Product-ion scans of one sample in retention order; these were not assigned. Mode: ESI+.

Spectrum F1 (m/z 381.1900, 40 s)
m/z	intensity
86.0965	25
132.1019	20
150.0914	26
164.1070	5
180.1021	8
182.1178	8
184.0609	4
198.0755	8
198.1124	7
214.0706	4
216.1232	19
219.1341	9
279.1337	8
297.1441	100
309.1429	4
327.1547	18
345.1658	35
363.1772	9

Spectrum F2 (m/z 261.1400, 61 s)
m/z	intensity
84.0447	2
86.0966	100
102.0553	3
118.0865	3
130.0503	5
148.0605	23
189.0339	2
225.1600	14
229.0325	2
243.1335	3
243.1702	5

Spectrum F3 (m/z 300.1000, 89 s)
m/z	intensity
85.0284	6
101.0595	2
118.0655	2
136.0755	1
138.0545	7
143.0315	3
145.0493	2
159.0650	1
162.0546	2
166.0466	2
169.0492	9
180.0659	2
199.0599	6
200.0530	44
229.0708	18
247.0808	15
256.0789	7
300.1045	100

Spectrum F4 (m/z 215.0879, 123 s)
m/z	intensity
111.0443	2
116.0707	100
121.0647	3
127.0866	11
155.0818	3
183.0630	17
197.0921	12
205.0379	2
215.0891	37

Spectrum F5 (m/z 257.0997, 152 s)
m/z	intensity
83.0494	1
84.9597	1
98.0600	5
111.0440	1
140.0688	3
142.0519	1
170.1374	2
185.0419	1
197.1284	5
198.1321	20
239.1024	1
240.1534	4
257.0996	100

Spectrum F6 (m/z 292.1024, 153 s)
m/z	intensity
86.0966	48
101.0596	23
114.0913	32
117.0547	39
126.0913	61
142.0867	55
171.0892	100
182.0813	33
184.0967	22
188.0918	49
200.0925	24
228.0867	48
228.1229	69
246.0972	57
246.1338	35
274.0926	47
274.1279	31
292.1009	67

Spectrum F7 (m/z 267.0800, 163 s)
m/z	intensity
84.9598	3
98.8769	2
161.8195	2
176.0550	2
192.9104	9
203.0792	46
220.9060	5
248.8992	11
267.0772	100

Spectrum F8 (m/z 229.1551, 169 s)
m/z	intensity
113.0578	2
126.1322	2
158.9967	3
165.0226	2
177.0069	4
183.1489	5
184.1156	11
190.9392	2
196.8423	2
203.0231	4
210.9494	3
212.1117	17
219.0178	11
221.0328	3
229.1548	100

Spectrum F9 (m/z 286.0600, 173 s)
m/z	intensity
85.0285	4
116.0707	3
124.0393	4
148.0393	3
156.0288	6
194.0448	37
222.0400	100
268.0454	18

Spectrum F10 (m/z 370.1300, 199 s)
m/z	intensity
83.0492	5
101.0598	4
111.0441	31
125.0596	4
127.0386	3
129.0546	51
143.0336	4
143.0705	100
157.0133	4
171.0286	4
211.0602	3
239.0547	3
271.0815	5
281.0663	11
285.0605	10
299.0765	18
317.0875	27
358.3613	3

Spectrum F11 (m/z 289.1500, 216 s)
m/z	intensity
79.0544	3
81.0338	3
90.9767	3
97.0285	3
99.0440	2
105.0700	100
127.0392	4
199.1232	7
257.0996	20
271.1157	4

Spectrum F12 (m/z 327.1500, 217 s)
m/z	intensity
159.0330	5
203.0233	4
295.1262	100
327.1532	79

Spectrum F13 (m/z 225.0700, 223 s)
m/z	intensity
76.0188	1
97.0283	2
115.9516	1
117.0542	12
118.0579	11
124.0391	3
125.0431	3
193.0970	7
225.0735	100

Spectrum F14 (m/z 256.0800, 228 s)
m/z	intensity
84.0445	2
122.0599	3
140.0706	4
150.0551	4
156.0291	3
168.0661	5
178.0500	5
196.0604	8
210.0762	100
224.0555	24
232.9286	3
238.0713	6
256.0817	91

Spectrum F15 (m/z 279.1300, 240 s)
m/z	intensity
91.0545	6
114.0549	4
116.0707	94
119.0493	7
136.0759	100
147.0444	3
149.0234	3
215.1108	6
262.1063	3
279.1338	35

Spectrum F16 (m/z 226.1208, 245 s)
m/z	intensity
138.1029	4
162.0078	2
166.0505	2
166.0977	49
180.0659	2
194.0817	3
198.1236	7
208.0616	2
226.1195	100

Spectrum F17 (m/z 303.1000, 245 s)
m/z	intensity
86.0964	3
111.0443	14
126.0913	11
134.9154	2
141.0546	12
143.0316	5
151.0375	2
158.0448	3
183.0630	45
193.0174	18
211.0286	22
212.2033	3
223.0579	5
239.0228	11
257.0335	11
271.0788	100
285.0941	9
285.1808	12

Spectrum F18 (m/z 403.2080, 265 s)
m/z	intensity
84.0446	33
130.0500	100
184.0969	19
202.1074	42

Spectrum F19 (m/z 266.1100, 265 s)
m/z	intensity
80.0492	3
124.0393	5
174.1022	2
190.0974	12
202.0975	100
220.1082	19
236.1032	32
248.1032	85
266.1138	80

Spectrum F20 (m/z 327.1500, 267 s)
m/z	intensity
110.0712	2
168.0768	5
186.0082	4
196.0719	2
204.0185	4
210.0765	3
238.0716	6
258.0652	7
295.1263	73
327.1526	100

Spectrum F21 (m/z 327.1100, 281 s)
m/z	intensity
140.0022	36
149.0057	4
158.0125	27
160.0312	3
167.9969	4
181.0307	3
186.0074	48
204.0181	100
212.0601	3
222.0285	21
240.0542	13
258.0649	90
267.0843	16
276.0755	5
286.0594	19
295.0778	15
304.0692	13
309.0941	4

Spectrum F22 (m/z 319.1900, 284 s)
m/z	intensity
86.0967	3
112.1122	15
118.0863	3
128.1069	5
171.1493	100
202.1547	2
319.1867	15

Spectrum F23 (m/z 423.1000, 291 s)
m/z	intensity
99.0552	5
142.0858	3
159.0586	6
170.0593	2
175.0529	2
184.0962	3
201.0685	2
205.0229	3
213.0670	29
223.0510	2
239.0467	3
261.1263	2
269.0568	27
295.1080	2
303.1366	23
325.1192	65
343.1308	28
423.0952	100

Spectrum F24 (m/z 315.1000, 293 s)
m/z	intensity
84.9601	5
127.0068	2
130.0649	2
145.0177	7
170.9968	4
183.0628	31
189.0075	2
198.9923	3
217.0023	4
220.0281	3
225.0440	3
243.0532	2
255.1334	1
274.0017	10
283.0791	5
292.0117	6
297.0949	2
315.1047	100

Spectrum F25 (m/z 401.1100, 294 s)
m/z	intensity
86.0967	2
88.0218	2
99.0554	8
103.0212	2
124.0762	2
142.0859	7
159.0588	23
175.0535	7
184.0975	9
201.0691	6
261.1261	6
303.1370	100

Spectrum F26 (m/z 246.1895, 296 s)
m/z	intensity
86.0965	100
87.0998	64
112.0757	10
132.1018	3
133.1054	2
200.0915	2
200.1836	3
246.1896	11

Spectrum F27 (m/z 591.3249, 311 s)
m/z	intensity
86.0965	14
164.1070	17
194.1172	20
196.1329	13
203.1027	77
212.1284	44
230.1389	100
248.1497	17
277.1907	36
279.2072	10
305.1854	24
307.2016	34
325.2121	35
335.1962	33
343.2228	17
353.2069	18
361.2328	4
371.2180	12

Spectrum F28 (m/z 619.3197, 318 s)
m/z	intensity
150.0916	12
164.1072	4
180.1020	13
198.1123	4
212.1274	13
216.1230	38
230.1386	12
234.1341	6
245.1134	100
263.1760	41
265.1911	14
291.1700	18
293.1855	37
311.1961	17
321.1815	30
329.2087	5
339.1917	6
535.2772	4

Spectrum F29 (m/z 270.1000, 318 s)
m/z	intensity
105.0695	2
156.0294	8
164.0344	7
164.1077	6
168.0290	5
174.0912	6
178.0500	3
192.1021	15
196.0604	3
206.0446	3
210.0764	49
211.1080	10
211.1439	12
224.0918	35
238.0719	6
252.0865	2
252.1233	9
270.0975	100

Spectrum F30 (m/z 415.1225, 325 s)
m/z	intensity
75.8900	1
86.0966	7
105.0987	1
132.1020	1
151.0367	19
179.0313	4
191.0678	15
207.0627	2
215.1393	14
227.0663	2
235.0555	1
253.0677	8
281.0628	10
295.8750	1
297.0571	2
325.0530	23
343.0641	29
415.1200	100

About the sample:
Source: Serratia plymuthica
Mass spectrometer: Q-Exactive
Preparation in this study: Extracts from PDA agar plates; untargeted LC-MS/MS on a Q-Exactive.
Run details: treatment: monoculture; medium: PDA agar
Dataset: Fusarium - Serratia Interaction
Accession: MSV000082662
